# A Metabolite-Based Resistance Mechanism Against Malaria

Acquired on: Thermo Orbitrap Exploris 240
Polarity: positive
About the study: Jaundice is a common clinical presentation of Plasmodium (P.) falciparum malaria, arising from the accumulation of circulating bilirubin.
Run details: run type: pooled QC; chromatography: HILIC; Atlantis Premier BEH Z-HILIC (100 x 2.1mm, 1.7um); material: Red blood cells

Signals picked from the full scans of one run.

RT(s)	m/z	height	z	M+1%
784	213.0745	1.2e5	-	-
784	893.2945	9.1e4	-	-
784	794.2082	8.9e4	-	-
784	797.6852	8.3e4	-	-
784	896.8792	7.8e4	-	-
784	851.9712	7.7e4	2	157
784	893.2347	7.4e4	-	-
785	130.0973	4.5e5	-	-
785	116.0704	4.4e5	-	-
785	158.0922	3.7e5	-	-
785	180.1354	3.4e5	-	-
785	797.3166	3.2e5	1	19
785	797.2639	3.1e5	-	-
785	890.5289	2.9e5	-	-
785	841.6118	2.3e5	-	-
785	157.1082	2.1e5	-	-
785	802.1558	1.4e5	-	-
785	136.0615	1.3e5	-	-
785	799.0527	1.2e5	-	-
785	841.8350	1.1e5	-	-
785	846.6654	1.1e5	3	115
785	896.2911	1.0e5	-	-
785	182.1359	9.8e4	-	-
785	799.3702	9.5e4	-	-
785	840.3879	9.3e4	-	-
785	857.2685	8.2e4	-	-
785	469.1887	8.2e4	-	-
785	329.0150	7.9e4	-	-
785	438.3782	7.8e4	-	-
785	799.6345	7.4e4	-	-
785	843.4446	7.2e4	3	177
785	796.1572	6.8e4	-	-
786	757.4012	2.6e5	-	-
786	112.0867	2.4e5	-	-
786	841.6668	2.4e5	-	-
786	797.3691	2.1e5	-	-
786	757.3509	2.1e5	-	-
786	757.1508	2.0e5	-	-
786	840.9995	1.8e5	1	59
786	779.6081	1.7e5	-	-
786	447.2067	1.6e5	-	-
786	896.4680	1.6e5	-	-
786	891.1179	1.3e5	-	-
786	567.1655	1.2e5	-	-
786	355.2503	1.2e5	-	-
786	799.1571	1.1e5	-	-
786	838.9991	1.1e5	-	-
786	796.3150	1.1e5	-	-
786	799.4210	1.1e5	-	-
786	840.1638	1.1e5	3	98
786	802.2096	8.1e4	-	-
787	175.1271	1.3e5	-	-
787	799.2638	1.2e5	-	-
787	757.5016	1.2e5	-	-
787	843.7223	1.2e5	-	-
787	889.8202	1.1e5	-	-
787	375.2232	9.5e4	-	-
787	800.2100	8.7e4	-	-
788	127.0976	1.5e5	-	-
788	889.9400	1.2e5	-	-
788	843.6665	1.0e5	-	-
788	857.5687	8.9e4	-	-
788	798.2632	7.8e4	-	-
788	796.0508	7.7e4	-	-
789	757.4512	1.4e5	-	-
789	721.1428	1.2e5	-	-
790	841.7222	1.5e5	-	-
790	891.2362	1.4e5	-	-
790	796.8429	1.4e5	-	-
790	891.1775	1.3e5	-	-
790	840.3319	1.0e5	-	-
790	888.0565	7.0e4	-	-
791	846.7200	1.3e5	-	-
791	666.1309	8.4e4	-	-
792	332.8842	8.1e4	-	-
793	236.9566	1.1e5	-	-
793	275.9341	8.1e4	-	-
794	249.0713	1.3e5	-	-
794	391.8836	7.4e4	-	-
795	373.9108	9.5e4	-	-
795	190.9570	7.8e4	-	-
795	248.0873	7.1e4	-	-
795	430.8610	1.8e5	-	-
795	293.9068	1.0e5	-	-
795	759.3009	6.9e4	-	-
796	431.0720	6.1e5	1	12
796	308.0637	1.5e5	-	-
796	721.3356	8.3e4	-	-
796	188.9573	7.7e4	-	-
798	393.3385	6.9e4	-	-
799	218.9839	1.0e5	-	-
799	799.2119	8.9e4	-	-
799	890.4091	8.1e4	-	-
799	358.0293	7.6e4	-	-
799	889.8799	7.0e4	-	-
800	613.1581	9.4e4	-	-
801	757.3514	1.9e5	-	-
802	843.9996	8.2e4	-	-
804	89.0973	2.3e5	-	-
805	213.0979	1.9e5	-	-
805	136.1061	1.4e5	-	-
806	169.0945	1.3e5	-	-
806	842.6663	8.2e4	-	-
806	887.9375	7.8e4	-	-
807	74.0972	1.3e5	-	-
807	86.0962	1.4e5	-	-
807	802.2102	7.0e4	-	-
808	893.4117	9.6e4	-	-
808	894.2898	8.0e4	-	-
808	893.3522	7.8e4	-	-
808	759.2005	6.8e4	-	-
810	103.1227	1.1e5	-	-
810	842.7777	8.5e4	-	-
810	896.7631	7.3e4	-	-
811	375.3211	1.9e5	1	21
811	840.3871	1.1e5	-	-
811	896.3499	9.1e4	-	-
811	843.3876	8.4e4	2	90
811	425.1960	7.1e4	-	-
811	796.4196	7.0e4	-	-
812	205.1179	1.7e5	-	-
812	840.4438	1.4e5	-	-
812	896.8219	7.6e4	-	-
812	798.1580	7.2e4	-	-
813	262.1393	1.1e5	-	-
813	721.3820	9.3e4	-	-
813	796.1579	8.3e4	-	-
813	794.0485	8.2e4	-	-
813	848.6625	6.9e4	-	-
813	756.3982	6.7e4	-	-
814	721.2874	1.4e5	-	-
814	887.3497	8.3e4	-	-
814	850.3361	7.9e4	-	-
815	797.2641	4.8e5	-	-
815	757.3012	3.7e5	-	-
815	799.2107	1.6e5	1	34
815	846.8322	1.4e5	-	-
815	349.2075	1.2e5	-	-
815	840.9442	8.7e4	1	71
815	839.0528	8.5e4	-	-
815	889.9392	8.4e4	-	-
815	721.5256	7.8e4	-	-
816	757.5016	1.7e5	-	-
816	797.4750	1.3e5	-	-
816	688.5469	9.2e4	-	-
816	839.6086	7.6e4	-	-
817	489.1139	5.8e5	1	15
817	74.0975	8.2e4	-	-
818	843.4988	1.1e5	-	-
818	896.2316	6.8e4	-	-
819	759.3516	8.3e4	-	-
820	757.3012	4.0e5	-	-
820	337.1713	3.4e5	1	16
820	799.2113	1.4e5	-	-
820	796.2621	1.1e5	-	-
820	218.2223	1.0e5	-	-
820	237.0154	6.9e4	-	-
820	844.3285	6.8e4	-	-
820	896.2913	1.3e5	-	-
820	721.4308	1.3e5	-	-
820	889.8810	9.4e4	-	-
820	374.3007	9.1e4	-	-
820	892.9986	8.9e4	-	-
820	892.0584	8.1e4	-	-
820	805.5821	7.2e4	-	-
820	842.4990	7.1e4	2	89
821	273.0366	1.0e5	-	-
821	779.6085	8.0e4	-	-
821	219.0049	7.4e4	-	-
821	721.0487	7.3e4	-	-
822	800.0496	9.3e4	-	-
823	351.2055	4.5e5	1	16
823	757.4522	4.4e5	-	-
823	843.4439	1.4e5	3	103
823	846.7192	1.0e5	-	-
823	837.7207	7.4e4	-	-
825	893.0584	1.0e5	1	76
825	805.6348	9.4e4	-	-
825	893.4718	9.3e4	-	-
825	235.0220	8.2e4	-	-
825	217.1042	7.6e4	-	-
826	896.7012	1.7e5	-	-
826	796.3143	1.6e5	-	-
826	134.0940	1.5e5	-	-
826	838.9970	9.3e4	-	-
826	838.7219	8.7e4	-	-
826	805.4217	7.6e4	-	-
827	225.1264	5.9e5	-	-
827	357.2160	3.4e5	-	-
827	203.2227	2.9e5	-	-
827	889.8219	1.8e5	-	-
827	138.1137	1.5e5	-	-
827	838.1667	1.3e5	-	-
827	129.1384	1.1e5	-	-
827	889.2331	1.1e5	-	-
827	174.1598	1.1e5	-	-
827	265.1867	1.1e5	-	-
827	321.1061	1.0e5	-	-
827	844.7741	7.0e4	-	-
828	757.1514	4.5e5	-	-
828	890.3507	1.9e5	-	-
828	889.9986	1.6e5	-	-
828	842.4998	1.6e5	-	-
828	842.2771	1.4e5	2	96
828	846.9990	1.4e5	-	-
828	841.8337	1.2e5	-	-
828	886.3516	8.9e4	1	79
828	177.0607	6.8e4	-	-
829	757.3515	4.3e5	-	-
829	797.4744	2.2e5	-	-
829	799.4750	1.8e5	-	-
829	891.7040	1.3e5	-	-
829	842.3881	1.2e5	-	-
829	797.8953	1.2e5	-	-
829	756.5999	1.1e5	-	-
829	839.1097	1.0e5	2	93
829	837.8856	9.3e4	-	-
829	844.0011	9.1e4	-	-
829	891.6446	7.7e4	-	-
829	842.1107	7.6e4	-	-
829	888.2331	7.5e4	-	-
829	373.0142	7.2e4	-	-
830	842.0534	1.8e5	-	-
830	891.9399	1.2e5	-	-
830	850.2245	8.4e4	-	-
830	887.2319	7.6e4	-	-
831	896.4674	1.8e5	-	-
831	892.2331	1.3e5	-	-
831	796.0517	1.1e5	-	-
831	805.7408	6.9e4	-	-
832	74.0973	1.9e5	-	-
832	799.2640	1.8e5	-	-
832	721.3827	1.8e5	-	-
832	838.6647	7.7e4	-	-
832	844.2725	7.3e4	-	-
832	794.7352	1.0e5	-	-
832	844.8304	7.1e4	-	-
833	850.3358	1.3e5	-	-
833	841.9455	7.2e4	-	-
834	347.1667	1.3e5	-	-
834	721.5246	8.7e4	-	-
834	374.3007	7.8e4	-	-
835	891.2357	1.3e5	-	-
835	74.0976	1.1e5	-	-
835	723.2866	9.7e4	-	-
835	798.3686	9.5e4	-	-
835	206.0549	8.5e4	-	-
835	888.4084	8.4e4	-	-
836	798.0528	1.6e5	-	-
836	893.2917	1.1e5	-	-
836	796.1058	1.1e5	-	-
836	721.0493	9.4e4	-	-
836	796.4733	8.3e4	-	-
836	887.5238	7.7e4	-	-
836	838.3314	7.6e4	-	-
836	839.2763	7.3e4	-	-
837	757.0509	1.6e5	-	-
837	794.9979	8.8e4	-	-
837	797.8943	7.5e4	-	-
838	840.7218	7.4e4	-	-
838	838.4417	6.9e4	3	115
839	335.1919	2.4e5	-	-
839	893.9357	1.0e5	-	-
839	857.1676	7.4e4	-	-
840	890.3530	2.6e5	1	27
840	757.6018	1.8e5	-	-
840	757.0006	1.7e5	-	-
840	888.1157	1.3e5	-	-
840	894.0532	1.2e5	-	-
840	798.4197	1.0e5	-	-
840	796.6823	9.1e4	-	-
840	839.7212	6.9e4	-	-
841	796.7373	1.9e5	-	-
841	324.0584	1.0e5	-	-
841	899.6982	7.2e4	-	-
842	447.0668	5.9e5	1	14
842	846.6086	1.5e5	-	-
842	893.8182	9.7e4	-	-
842	892.8797	9.2e4	-	-
842	805.5288	8.8e4	-	-
843	850.5023	1.2e5	-	-
843	887.9380	1.0e5	-	-
844	892.2913	1.3e5	-	-
844	805.6875	9.3e4	-	-
844	779.6996	8.5e4	-	-
844	840.8320	7.1e4	-	-
844	795.4186	6.9e4	-	-
845	894.1114	1.4e5	-	-
845	838.0519	1.3e5	-	-
845	798.2103	1.3e5	-	-
845	888.8203	1.2e5	-	-
845	796.4197	1.1e5	-	-
845	896.8786	1.0e5	-	-
845	844.7181	1.0e5	-	-
845	799.8911	9.4e4	-	-
845	839.1086	8.9e4	3	107
845	798.9456	8.2e4	-	-
845	793.4181	7.8e4	-	-
845	800.3139	7.4e4	-	-
846	799.8394	1.6e5	-	-
846	802.3663	1.5e5	-	-
846	893.5283	8.7e4	-	-
846	794.8940	8.1e4	-	-
847	794.9450	1.1e5	-	-
847	796.0519	1.1e5	-	-
847	847.0529	1.0e5	-	-
847	323.0655	9.8e4	-	-
847	888.4089	8.5e4	-	-
848	800.2073	9.4e4	-	-
849	721.2397	3.5e5	-	-
849	608.0877	2.8e5	1	22
849	844.6628	1.6e5	-	-
849	858.3913	1.2e5	-	-
849	894.0554	8.9e4	-	-
850	797.7887	1.3e5	-	-
850	891.4107	1.1e5	-	-
850	842.6666	8.1e4	-	-
851	838.3303	1.4e5	3	93
851	839.5531	1.0e5	-	-
851	844.7755	1.0e5	-	-
851	798.5785	9.1e4	-	-
851	798.4218	8.9e4	-	-
851	837.4402	8.1e4	-	-
851	889.1760	8.0e4	-	-
851	849.8814	6.8e4	-	-
852	319.1606	2.9e5	-	-
852	723.3354	1.6e5	-	-
852	894.1711	1.6e5	-	-
852	844.5517	1.6e5	-	-
852	839.7217	1.4e5	1	51
852	838.1078	1.2e5	-	-
852	723.2868	1.1e5	-	-
852	805.5819	1.1e5	-	-
852	846.5529	9.8e4	-	-
852	857.6684	9.3e4	2	87
852	838.4414	8.2e4	-	-
852	837.1624	7.0e4	-	-
853	840.3874	2.7e5	-	-
853	840.1645	1.8e5	-	-
853	796.2626	1.6e5	-	-
853	798.9988	1.5e5	-	-
853	889.5864	1.4e5	-	-
853	887.8198	1.3e5	-	-
853	846.6071	1.3e5	-	-
853	688.4556	9.4e4	-	-
853	845.7728	9.4e4	-	-
853	839.3288	8.1e4	-	-
853	756.4504	7.8e4	-	-
854	891.8219	1.8e5	-	-
854	892.3512	1.2e5	-	-
854	888.5863	9.9e4	-	-
854	779.4258	8.8e4	-	-
854	760.1465	8.1e4	-	-
854	892.5283	7.7e4	-	-
855	798.1584	1.6e5	-	-
855	794.1029	1.3e5	-	-
855	896.7607	1.2e5	-	-
855	757.7016	1.1e5	-	-
855	887.2299	8.7e4	-	-
855	688.5014	8.2e4	-	-
855	799.6839	7.5e4	-	-
856	794.6825	1.5e5	-	-
856	802.2605	1.2e5	-	-
856	896.3486	1.0e5	-	-
856	758.4007	9.8e4	-	-
856	798.1049	8.8e4	-	-
856	892.4691	8.3e4	1	90
856	844.9420	7.4e4	-	-
856	795.2614	7.2e4	-	-
856	842.5553	2.5e5	-	-
856	887.4081	1.5e5	-	-
856	802.3135	1.4e5	-	-
856	844.3291	1.4e5	2	63
856	794.7355	1.3e5	-	-
856	850.1695	1.2e5	-	-
857	850.1128	1.7e5	-	-
857	794.5768	1.5e5	-	-
857	842.8341	1.4e5	-	-
857	844.1071	1.3e5	-	-
857	74.0976	1.1e5	-	-
857	894.2891	1.0e5	-	-
857	794.2091	9.7e4	-	-
857	886.2889	9.1e4	-	-
858	858.2270	1.7e5	-	-
858	887.9969	1.6e5	-	-
858	797.8947	1.4e5	-	-
858	846.9412	1.4e5	-	-
858	891.4689	1.1e5	-	-
858	858.5045	9.7e4	-	-
859	842.7770	2.3e5	-	-
859	757.6515	2.1e5	-	-
859	838.3325	1.4e5	-	-
859	758.0010	1.2e5	2	54
859	894.3463	9.7e4	-	-
859	723.4311	9.7e4	-	-
859	151.0962	9.5e4	-	-
859	756.4986	7.0e4	-	-
860	799.4749	2.4e5	-	-
860	759.6522	1.5e5	-	-
860	797.6326	1.5e5	-	-
